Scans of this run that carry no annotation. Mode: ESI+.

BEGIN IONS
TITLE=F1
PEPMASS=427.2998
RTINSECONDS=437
427.304 100
425.212 97
389.313 14
385.169 16
352.144 17
348.750 15
347.187 19
333.364 16
329.186 16
311.296 17
295.163 14
241.170 15
223.802 14
153.964 14
127.985 14
123.075 14
109.101 14
97.033 14
END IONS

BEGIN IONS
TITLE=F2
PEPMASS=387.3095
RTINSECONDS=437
385.291 100
385.177 92
381.374 32
369.267 41
367.349 34
345.716 49
344.729 49
344.211 43
296.330 29
295.358 39
273.171 50
269.898 31
239.226 41
191.038 37
177.117 36
161.821 37
123.114 35
118.072 36
END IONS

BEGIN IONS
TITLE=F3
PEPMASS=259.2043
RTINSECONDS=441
259.207 100
257.259 69
257.186 78
229.274 34
223.183 21
176.112 27
175.101 47
167.135 37
155.059 40
136.861 46
133.046 39
127.018 22
END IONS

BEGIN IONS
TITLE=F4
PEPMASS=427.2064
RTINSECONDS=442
427.207 100
425.286 6
411.356 6
411.288 7
356.054 6
342.673 6
339.222 7
336.077 7
333.317 8
325.288 8
324.326 7
311.316 6
303.225 6
248.917 6
226.906 6
144.940 7
142.940 15
95.088 7
END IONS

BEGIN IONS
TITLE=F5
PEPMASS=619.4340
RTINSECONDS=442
619.435 100
616.035 10
573.640 9
433.323 6
345.157 7
343.193 7
338.995 7
263.149 7
250.811 7
249.159 7
235.128 6
207.114 8
163.080 8
135.118 7
135.078 8
132.088 7
119.084 8
107.081 6
END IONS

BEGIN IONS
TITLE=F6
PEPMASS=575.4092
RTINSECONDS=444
575.410 100
573.411 10
573.346 8
572.459 9
572.187 9
558.318 9
532.972 7
469.316 7
397.353 14
377.152 7
339.174 8
336.299 7
335.865 8
319.193 9
287.168 9
271.981 7
267.903 8
233.093 7
END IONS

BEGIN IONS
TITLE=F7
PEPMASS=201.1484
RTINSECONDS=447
201.149 100
178.984 24
169.078 21
130.123 25
127.124 14
127.108 22
END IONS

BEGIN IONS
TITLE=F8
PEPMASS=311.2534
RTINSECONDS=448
311.256 100
309.191 4
304.068 4
283.175 7
278.044 4
272.838 4
272.086 5
260.993 4
255.995 6
255.133 4
247.065 4
236.197 7
188.933 5
184.111 4
153.130 4
149.127 4
107.998 6
90.060 4
END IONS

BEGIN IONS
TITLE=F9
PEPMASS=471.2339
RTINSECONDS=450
471.235 100
468.446 13
453.392 10
452.350 10
423.494 11
391.286 8
381.366 8
347.252 8
333.139 7
315.004 9
294.172 9
265.978 8
263.208 7
183.049 8
175.060 9
143.070 10
142.937 14
133.106 9
END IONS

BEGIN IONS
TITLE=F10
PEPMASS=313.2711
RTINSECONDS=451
313.272 74
311.254 100
311.172 17
311.120 18
288.016 18
270.939 20
262.046 19
245.102 27
239.228 21
221.228 20
210.084 16
194.151 24
166.909 24
153.172 19
143.923 23
125.148 17
123.123 17
95.082 17
END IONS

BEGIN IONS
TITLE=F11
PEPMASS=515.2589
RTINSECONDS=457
515.263 100
488.960 6
351.263 6
350.758 14
350.257 48
347.257 7
346.657 7
314.194 6
311.186 6
241.114 6
233.148 6
225.123 6
216.147 6
203.155 6
142.934 9
133.101 7
112.027 7
103.022 7
END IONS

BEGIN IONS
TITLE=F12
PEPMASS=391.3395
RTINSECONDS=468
391.341 100
389.250 23
388.287 11
339.164 12
336.333 10
286.275 11
285.282 14
275.211 12
268.993 10
241.253 10
195.125 36
184.084 10
182.998 10
177.110 13
156.879 13
137.054 9
133.084 30
123.004 12
END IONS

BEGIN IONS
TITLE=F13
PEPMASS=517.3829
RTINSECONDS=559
517.387 100
515.410 24
515.363 28
515.243 28
514.399 22
514.178 17
463.278 24
449.759 22
448.979 17
422.389 31
416.199 17
379.909 24
320.350 26
298.327 34
280.196 28
245.940 15
233.113 38
158.962 24
END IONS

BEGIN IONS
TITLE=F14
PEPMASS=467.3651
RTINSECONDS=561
467.369 100
465.360 4
453.371 4
447.400 3
432.293 4
430.381 5
429.365 7
418.329 4
397.234 4
384.185 4
347.884 4
279.783 6
268.735 5
246.881 3
215.130 4
171.121 4
161.148 4
155.094 4
END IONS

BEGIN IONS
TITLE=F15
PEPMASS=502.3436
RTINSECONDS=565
502.347 100
500.362 7
500.305 10
499.862 18
492.849 6
492.355 17
491.855 7
457.798 7
445.019 6
431.916 6
405.320 7
362.926 7
294.944 9
246.187 8
184.882 9
182.898 8
158.973 9
144.076 10
END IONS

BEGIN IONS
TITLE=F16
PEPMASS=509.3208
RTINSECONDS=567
509.321 100
507.382 64
507.278 42
507.220 55
469.351 27
384.782 91
377.249 31
374.294 70
373.201 72
322.719 9
314.199 64
308.894 62
306.917 56
306.889 67
234.893 72
226.949 53
136.919 8
133.085 55
END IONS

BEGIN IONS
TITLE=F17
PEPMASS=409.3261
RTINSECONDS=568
409.327 100
407.819 9
407.347 9
407.249 6
359.144 6
357.708 1
341.039 6
294.940 12
288.076 8
221.183 12
END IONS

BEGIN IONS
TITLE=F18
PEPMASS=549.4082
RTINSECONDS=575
549.411 100
547.847 14
546.378 13
544.326 12
504.189 13
481.372 11
470.200 11
469.407 15
402.200 11
355.284 11
299.342 11
298.348 22
296.332 11
274.251 10
210.138 16
190.971 11
173.064 14
153.093 13
END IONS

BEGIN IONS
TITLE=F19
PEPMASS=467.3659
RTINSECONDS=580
467.371 100
465.517 4
458.237 5
456.968 5
451.356 5
428.218 4
389.666 4
386.854 4
351.054 4
350.193 3
335.206 5
300.984 4
295.817 3
237.735 5
229.857 4
209.792 5
203.223 4
90.107 4
END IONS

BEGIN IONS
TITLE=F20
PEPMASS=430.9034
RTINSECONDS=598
429.373 9
429.311 10
429.282 10
428.507 13
397.362 14
365.133 11
362.931 62
361.434 8
343.348 8
313.945 12
312.301 16
311.289 23
294.939 26
283.769 17
269.143 8
226.956 100
158.966 22
111.964 9
END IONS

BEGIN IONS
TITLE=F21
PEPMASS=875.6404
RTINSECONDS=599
875.647 99
874.093 81
873.594 71
872.902 53
872.827 81
860.702 69
845.553 52
813.788 52
770.866 51
750.206 61
660.623 56
625.319 49
442.872 56
430.938 52
378.902 59
365.136 67
362.930 69
226.956 100
END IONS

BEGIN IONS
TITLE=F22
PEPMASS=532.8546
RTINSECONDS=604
532.852 58
531.324 46
530.906 45
530.378 100
529.966 41
529.880 39
529.847 41
529.312 40
522.383 51
521.368 50
511.023 37
486.901 54
345.978 38
341.333 40
325.295 41
317.109 44
279.184 41
226.951 37
END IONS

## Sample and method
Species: Homo sapiens
Mass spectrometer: maXis
Method: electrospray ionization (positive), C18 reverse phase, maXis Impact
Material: skin swab
Clinical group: healthy
Extract: ethanol-water (1:1)
Data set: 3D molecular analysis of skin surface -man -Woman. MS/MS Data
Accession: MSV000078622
